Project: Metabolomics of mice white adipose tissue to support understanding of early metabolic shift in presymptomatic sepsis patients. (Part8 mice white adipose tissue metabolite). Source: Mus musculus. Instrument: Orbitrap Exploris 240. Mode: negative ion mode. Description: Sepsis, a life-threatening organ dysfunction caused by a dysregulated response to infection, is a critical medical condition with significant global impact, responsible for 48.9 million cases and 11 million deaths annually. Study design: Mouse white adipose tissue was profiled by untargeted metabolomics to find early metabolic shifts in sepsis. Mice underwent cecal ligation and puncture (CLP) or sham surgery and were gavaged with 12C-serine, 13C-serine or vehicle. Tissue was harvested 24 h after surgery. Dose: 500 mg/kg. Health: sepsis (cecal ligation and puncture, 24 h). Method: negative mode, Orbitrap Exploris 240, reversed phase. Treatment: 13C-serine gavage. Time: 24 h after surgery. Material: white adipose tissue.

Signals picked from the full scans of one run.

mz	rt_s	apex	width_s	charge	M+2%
195.811	299	5.9e4	10	-	-
148.879	299	5.7e4	12	-	-
201.889	299	5.6e4	9	-	-
252.916	299	5.2e4	10	-	-
229.902	299	5.1e4	10	-	-
91.912	299	5.0e4	12	-	-
358.173	299	9.8e4	3	-	-
494.790	299	7.5e4	14	-	-
329.183	299	7.0e4	3	-	-
476.093	300	2.6e5	3	-	-
382.011	300	8.6e4	2	-	-
149.887	300	6.8e4	12	-	-
163.929	300	6.4e4	12	-	-
327.986	301	3.0e5	3	-	-
136.910	301	2.9e5	14	-	-
126.881	301	2.6e5	5	-	-
239.903	301	2.1e5	14	-	-
300.041	301	1.9e5	3	-	-
172.868	301	1.4e5	14	-	-
291.021	301	1.3e5	3	-	-
301.050	301	1.0e5	3	-	-
326.997	301	1.0e5	3	-	-
290.013	301	9.3e4	3	-	-
414.034	301	9.2e4	3	-	-
182.897	301	9.0e4	14	-	-
134.988	301	8.9e4	32	-	-
317.094	301	7.7e4	3	-	-
308.864	301	6.4e4	12	-	-
240.855	301	5.9e4	13	-	-
286.188	301	3.4e5	3	-	-
238.858	301	9.6e4	14	-	-
185.845	301	9.2e4	14	-	-
197.890	301	8.8e4	12	-	-
153.900	301	8.7e4	14	-	-
245.097	302	1.2e5	3	-	-
338.183	302	9.5e4	3	-	-
288.157	302	5.6e4	5	-	-
395.932	303	5.8e4	5	-	-
589.074	303	3.3e5	3	-	-
320.173	303	3.1e5	3	1	-
571.132	303	2.8e5	2	-	-
135.032	303	2.1e5	3	-	-
588.066	303	1.9e5	3	-	-
635.080	303	1.6e5	3	-	-
649.148	303	1.5e5	2	-	-
270.083	303	1.5e5	2	-	-
205.035	303	1.4e5	3	-	-
357.226	303	1.3e5	3	-	-
715.338	303	1.1e5	3	-	-
512.929	303	9.9e4	4	-	-
657.061	303	9.9e4	3	-	-
625.049	303	9.3e4	3	-	-
157.931	303	8.3e4	6	-	-
431.063	303	7.1e4	3	-	-
203.087	303	5.2e4	3	-	-
102.949	304	3.6e5	6	-	-
360.071	304	3.3e5	3	-	-
557.137	304	1.9e5	3	-	-
335.061	304	1.6e5	3	-	-
366.998	304	1.3e5	3	-	-
326.057	304	1.3e5	3	-	-
408.002	304	1.1e5	3	-	-
735.004	304	9.9e4	3	-	-
427.916	304	8.3e4	4	-	-
825.217	304	6.8e4	2	-	-
466.923	304	6.7e4	4	-	-
401.967	305	2.6e5	5	1	27
415.231	305	1.7e5	5	-	-
383.042	305	9.0e4	4	-	-
429.912	305	7.4e4	5	-	-
414.945	305	5.3e4	5	-	-
625.161	306	3.5e5	3	1	-
272.162	306	2.9e5	3	-	-
267.098	307	3.3e5	3	-	-
217.866	307	2.4e5	7	-	-
357.251	307	1.9e5	3	1	-
219.845	307	1.5e5	16	-	-
256.955	307	1.3e5	25	-	-
372.225	307	1.3e5	3	-	-
207.837	307	1.1e5	6	-	-
283.076	307	5.2e4	3	-	-
345.178	307	5.1e4	4	-	-
237.934	307	4.9e4	6	-	-
125.873	307	3.1e5	7	-	-
227.894	307	2.5e5	7	-	-
396.077	307	1.1e5	3	-	-
339.838	307	8.8e4	46	-	-
311.974	307	7.2e4	3	-	-
345.080	307	6.0e4	2	-	-
515.130	308	2.1e5	3	-	-
330.167	308	2.0e5	3	-	-
432.124	308	1.0e5	3	-	-
205.840	308	9.4e4	6	-	-
329.183	308	9.2e4	3	-	-
332.031	308	8.8e4	3	-	-
322.003	308	8.7e4	3	-	-
193.877	308	6.0e4	7	-	-
326.998	308	5.9e4	3	-	-
223.902	308	5.7e4	7	-	-
354.107	308	5.4e4	3	-	-
346.046	309	3.9e5	3	-	-
336.018	309	3.8e5	3	1	32
325.989	309	2.7e5	3	-	-
327.986	309	1.5e5	3	-	-
301.049	309	9.3e4	3	-	-
300.041	309	7.4e4	3	-	-
291.021	309	6.9e4	3	-	-
290.013	309	5.6e4	3	-	-
215.868	309	3.7e5	7	-	-
398.001	309	3.5e5	4	-	-
278.115	309	3.4e5	3	-	-
346.056	309	3.3e5	3	1	-
408.030	309	1.5e5	3	-	-
237.088	309	7.4e4	3	-	-
197.890	309	7.3e4	6	-	-
248.887	309	6.9e4	6	-	-
207.919	309	5.7e4	6	-	-
294.110	310	2.3e5	3	-	-
376.066	310	1.4e5	3	-	-
399.997	310	1.1e5	4	1	-
316.151	310	1.1e5	3	-	-
344.076	310	8.3e4	3	-	-
483.221	311	8.2e4	2	-	-
273.065	311	6.1e4	5	-	-
255.822	311	6.0e4	9	-	-
397.008	311	3.7e5	3	-	-
102.949	311	3.3e5	3	-	-
411.920	311	3.0e5	3	-	-
413.917	311	2.7e5	3	-	-
319.066	311	1.7e5	3	-	-
339.087	311	1.3e5	3	-	-
367.047	311	1.2e5	3	-	-
703.342	311	1.1e5	5	1	-
415.914	311	9.7e4	2	-	-
345.214	311	8.7e4	3	-	-
314.074	311	8.3e4	3	-	-
399.007	311	7.8e4	5	-	-
409.078	311	7.0e4	3	-	-
398.950	311	6.6e4	3	-	-
496.934	311	6.5e4	3	-	-
135.032	311	6.3e4	3	-	-
464.996	311	6.0e4	3	-	-
379.937	311	5.1e4	3	-	-
210.950	311	5.0e4	25	-	-
287.055	312	2.8e5	3	1	30
471.225	312	1.4e5	3	-	-
343.199	312	1.3e5	3	-	-
288.157	312	9.6e4	5	-	-
458.262	312	9.5e4	3	-	-
389.204	312	8.8e4	3	-	-
315.168	312	7.2e4	3	-	-
445.983	312	6.1e4	5	-	-
383.071	312	6.0e4	3	-	-
630.322	313	6.3e4	3	-	-
385.257	313	5.7e4	3	-	-
373.173	313	5.4e4	3	-	-
487.289	313	5.2e4	3	-	-
459.996	313	3.1e5	3	1	12
899.030	313	2.7e5	3	2	-
357.225	313	1.1e5	3	-	-
347.140	313	6.2e4	3	-	-
503.274	313	5.4e4	3	-	-
743.349	314	3.2e5	3	1	-
308.125	314	2.6e5	3	1	-
382.054	314	1.3e5	3	-	-
559.921	314	1.3e5	3	-	-
504.994	314	1.2e5	3	-	-
391.129	314	7.1e4	3	-	-
449.968	314	6.8e4	3	-	-
332.031	315	2.9e5	3	-	-
322.003	315	2.4e5	3	-	-
402.113	315	1.5e5	3	-	-
313.971	315	1.3e5	3	-	-
329.220	315	1.3e5	3	-	-
324.097	315	1.2e5	3	-	-
287.034	315	7.0e4	3	-	-
288.120	315	6.3e4	3	-	-
351.116	315	5.4e4	3	-	-
371.071	315	3.0e5	3	-	-
311.974	315	2.2e5	3	-	-
627.169	315	1.6e5	3	-	-
257.078	315	1.1e5	3	-	-
293.055	315	1.1e5	3	-	-
373.209	315	7.7e4	3	-	-
274.141	315	5.8e4	3	-	-
410.157	315	5.7e4	3	-	-
412.020	316	4.0e5	3	1	17
302.066	316	3.7e5	3	1	32
329.085	316	3.7e5	3	-	-
400.983	316	2.0e5	3	-	-
390.954	316	1.9e5	3	1	59
334.077	316	1.6e5	3	-	-
633.111	316	1.4e5	3	-	-
366.014	316	1.1e5	3	-	-
401.990	316	1.1e5	3	-	-
511.945	316	8.7e4	3	-	-
426.931	316	7.9e4	3	-	-
428.928	316	7.5e4	3	-	-
555.169	316	6.9e4	3	-	-
480.008	316	5.5e4	3	-	-
